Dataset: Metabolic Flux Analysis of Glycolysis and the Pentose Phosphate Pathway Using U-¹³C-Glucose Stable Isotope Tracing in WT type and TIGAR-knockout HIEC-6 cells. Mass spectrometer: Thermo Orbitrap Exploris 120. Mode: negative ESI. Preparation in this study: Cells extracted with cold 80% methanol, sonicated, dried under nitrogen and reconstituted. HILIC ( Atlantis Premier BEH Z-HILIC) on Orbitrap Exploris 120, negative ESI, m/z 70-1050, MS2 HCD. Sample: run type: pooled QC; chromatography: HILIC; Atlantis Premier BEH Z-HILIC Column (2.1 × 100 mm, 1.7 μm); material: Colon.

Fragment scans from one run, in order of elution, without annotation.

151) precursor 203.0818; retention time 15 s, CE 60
59.014 / 0.29
66.965 / 0.12
117.929 / 0.32
201.072 / 1.00

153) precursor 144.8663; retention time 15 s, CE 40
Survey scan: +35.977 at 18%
66.010 / 0.10
71.050 / 0.04
144.866 / 1.00

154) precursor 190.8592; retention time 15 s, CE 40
61.988 / 0.10
131.974 / 0.03
144.866 / 1.00
190.860 / 0.05

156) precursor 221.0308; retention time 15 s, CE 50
59.014 / 0.07
61.989 / 0.11
156.921 / 0.13
178.985 / 0.07
201.072 / 0.27
202.079 / 1.00
203.087 / 0.89

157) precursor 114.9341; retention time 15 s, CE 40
84.939 / 0.03
97.931 / 0.19
99.926 / 0.04
114.934 / 1.00

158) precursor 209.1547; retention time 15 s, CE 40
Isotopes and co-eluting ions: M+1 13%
99.926 / 0.20
108.889 / 0.04
134.895 / 0.17
167.072 / 0.04
201.071 / 0.29
202.058 / 0.03
202.079 / 1.00
203.087 / 0.98
209.155 / 0.56

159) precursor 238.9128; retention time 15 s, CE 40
59.014 / 0.09
61.988 / 0.04
74.991 / 0.08
91.022 / 0.10
115.921 / 0.03
116.928 / 0.29
142.925 / 0.08
149.010 / 0.05
176.895 / 0.05
194.906 / 0.22
201.071 / 0.10
202.079 / 0.32
203.087 / 0.28
220.902 / 0.03
223.028 / 1.00
238.913 / 0.06

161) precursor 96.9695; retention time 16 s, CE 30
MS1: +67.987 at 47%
78.959 / 1.00
96.969 / 0.81

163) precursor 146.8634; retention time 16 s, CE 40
61.988 / 1.00
66.010 / 0.04
92.013 / 0.03
119.024 / 0.04
146.864 / 0.10

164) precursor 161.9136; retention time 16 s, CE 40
115.921 / 1.00
117.929 / 0.28
143.926 / 0.05
161.914 / 0.18

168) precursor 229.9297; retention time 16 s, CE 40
83.102 / 0.04
148.125 / 0.03
201.072 / 0.24
202.079 / 1.00
202.977 / 0.04
203.087 / 0.95

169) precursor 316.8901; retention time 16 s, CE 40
59.014 / 0.03
116.929 / 1.00
176.895 / 0.09
194.906 / 0.24
201.072 / 0.29
202.079 / 0.83
203.087 / 0.80
229.160 / 0.15
298.879 / 0.04

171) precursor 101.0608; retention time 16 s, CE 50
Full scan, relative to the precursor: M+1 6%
85.890 / 0.03
101.061 / 1.00

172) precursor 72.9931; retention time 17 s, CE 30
72.993 / 0.01
73.030 / 1.00

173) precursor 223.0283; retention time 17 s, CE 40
50.020 / 0.04
61.989 / 0.08
74.991 / 0.24
75.990 / 0.05
93.002 / 0.09
149.010 / 0.10
150.010 / 0.16
201.072 / 0.27
202.079 / 0.92
203.087 / 1.00
205.886 / 0.09
206.012 / 0.05
207.997 / 0.09

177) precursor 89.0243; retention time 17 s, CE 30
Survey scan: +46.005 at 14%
58.957 / 0.08
89.024 / 1.00

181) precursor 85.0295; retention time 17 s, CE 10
57.993 / 0.23
85.029 / 1.00

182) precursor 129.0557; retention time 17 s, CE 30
85.030 / 0.33
129.056 / 1.00

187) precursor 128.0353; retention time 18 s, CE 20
65.814 / 0.05
69.286 / 0.04
72.571 / 0.05
99.994 / 0.11
128.035 / 1.00

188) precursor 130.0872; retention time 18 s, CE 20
74.067 / 0.04
130.087 / 1.00

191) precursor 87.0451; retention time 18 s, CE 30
59.734 / 0.14
87.045 / 1.00

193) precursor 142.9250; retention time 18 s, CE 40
59.014 / 0.04
100.926 / 0.08
142.925 / 1.00

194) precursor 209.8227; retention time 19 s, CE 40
61.989 / 0.08
78.919 / 0.10
80.917 / 0.05
84.991 / 0.11
97.943 / 0.04
99.926 / 0.30
201.072 / 0.20
202.079 / 1.00
203.087 / 0.75
209.823 / 0.86

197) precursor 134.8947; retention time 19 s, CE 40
66.010 / 0.02
93.020 / 0.01
99.926 / 0.05
108.031 / 0.01
134.895 / 1.00

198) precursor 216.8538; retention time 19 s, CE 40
59.014 / 0.47
61.988 / 0.26
99.926 / 0.04
116.929 / 0.73
170.888 / 0.08
174.992 / 0.15
199.827 / 0.04
199.851 / 1.00
201.071 / 0.11
202.056 / 0.03
202.079 / 0.51
203.087 / 0.39
216.854 / 0.64

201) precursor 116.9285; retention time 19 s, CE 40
90.010 / 0.06
100.926 / 1.00

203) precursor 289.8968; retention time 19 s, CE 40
201.072 / 0.34
202.079 / 1.00
203.087 / 0.95
227.896 / 0.26
229.876 / 0.09
230.884 / 0.10
245.906 / 0.19
271.884 / 0.07
289.893 / 0.16

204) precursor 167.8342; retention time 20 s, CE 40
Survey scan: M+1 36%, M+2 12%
108.926 / 0.08
116.014 / 0.07
132.868 / 0.20
142.127 / 0.06
167.834 / 1.00

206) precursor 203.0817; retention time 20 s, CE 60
59.014 / 0.48
117.929 / 0.25
201.071 / 1.00

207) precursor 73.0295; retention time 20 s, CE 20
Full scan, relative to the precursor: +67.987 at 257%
69.206 / 1.00

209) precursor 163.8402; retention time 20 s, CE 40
57.642 / 0.01
70.734 / 0.01
78.893 / 0.01
84.337 / 0.01
115.774 / 0.01
117.919 / 0.02
163.840 / 1.00

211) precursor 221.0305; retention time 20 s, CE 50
59.014 / 0.06
61.988 / 0.10
116.973 / 0.03
156.921 / 0.05
173.851 / 0.04
178.984 / 0.10
201.071 / 0.28
202.079 / 1.00
203.028 / 0.04
203.087 / 0.85

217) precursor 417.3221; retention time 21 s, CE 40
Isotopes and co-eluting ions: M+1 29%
59.014 / 0.35
70.903 / 0.03
99.009 / 0.04
132.997 / 0.10
201.072 / 0.27
202.079 / 1.00
203.087 / 0.90
289.057 / 0.06

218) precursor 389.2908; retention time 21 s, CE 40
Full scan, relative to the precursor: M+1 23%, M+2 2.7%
59.014 / 0.07
132.997 / 0.12
164.035 / 0.73
165.039 / 0.38
170.816 / 0.04
201.071 / 0.35
202.079 / 0.99
203.087 / 1.00
228.067 / 0.08
229.071 / 0.06
241.070 / 0.04
331.728 / 0.04

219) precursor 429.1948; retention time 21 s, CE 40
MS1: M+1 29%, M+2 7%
100.934 / 1.00
115.921 / 0.06
116.929 / 0.06
172.955 / 0.06
202.079 / 0.03
203.087 / 0.03
429.195 / 0.05

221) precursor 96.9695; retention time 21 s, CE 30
78.959 / 1.00
96.970 / 0.59

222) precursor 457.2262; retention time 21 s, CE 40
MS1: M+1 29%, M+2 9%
100.934 / 1.00
115.921 / 0.07
116.929 / 0.05
172.955 / 0.07
202.079 / 0.05
203.087 / 0.04
457.229 / 0.06

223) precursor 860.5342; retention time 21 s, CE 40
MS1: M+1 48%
53.921 / 0.05
201.071 / 0.04
202.079 / 0.12
203.087 / 0.11
469.252 / 0.07
485.283 / 1.00

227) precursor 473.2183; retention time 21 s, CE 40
59.014 / 0.18
78.959 / 0.04
201.072 / 0.08
202.079 / 0.28
203.087 / 0.26
205.160 / 1.00
267.116 / 0.05
443.237 / 0.07
457.252 / 0.70
458.258 / 0.05

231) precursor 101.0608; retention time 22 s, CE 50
80.941 / 0.04
101.061 / 1.00

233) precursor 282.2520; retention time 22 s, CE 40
201.071 / 0.01
202.079 / 0.05
203.086 / 0.04
282.252 / 1.00

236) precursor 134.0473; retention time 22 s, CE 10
107.024 / 0.03
134.047 / 1.00

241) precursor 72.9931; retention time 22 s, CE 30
72.993 / 0.02
73.030 / 1.00

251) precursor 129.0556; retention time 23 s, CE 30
100.001 / 0.16
129.056 / 1.00

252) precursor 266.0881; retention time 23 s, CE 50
96.960 / 1.00
97.959 / 0.06
201.072 / 0.03
202.079 / 0.12
203.087 / 0.12

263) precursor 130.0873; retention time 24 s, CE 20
106.066 / 0.03
130.087 / 1.00

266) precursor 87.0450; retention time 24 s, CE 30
61.470 / 0.14
74.203 / 0.15
87.045 / 1.00

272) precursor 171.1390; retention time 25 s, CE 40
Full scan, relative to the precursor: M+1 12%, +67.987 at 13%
171.102 / 0.01
171.139 / 1.00
171.200 / 0.01

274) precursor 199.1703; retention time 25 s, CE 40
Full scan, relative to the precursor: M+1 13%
199.123 / 0.01
199.171 / 1.00

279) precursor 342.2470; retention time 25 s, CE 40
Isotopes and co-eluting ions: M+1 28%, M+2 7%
59.014 / 0.06
89.065 / 0.03
152.917 / 0.04
185.009 / 0.04
201.072 / 0.25
202.079 / 1.00
203.087 / 0.90
233.277 / 0.03
269.733 / 0.03
282.252 / 0.04
333.884 / 0.03

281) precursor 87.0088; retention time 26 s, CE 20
50.490 / 0.39
71.053 / 0.35
87.009 / 1.00
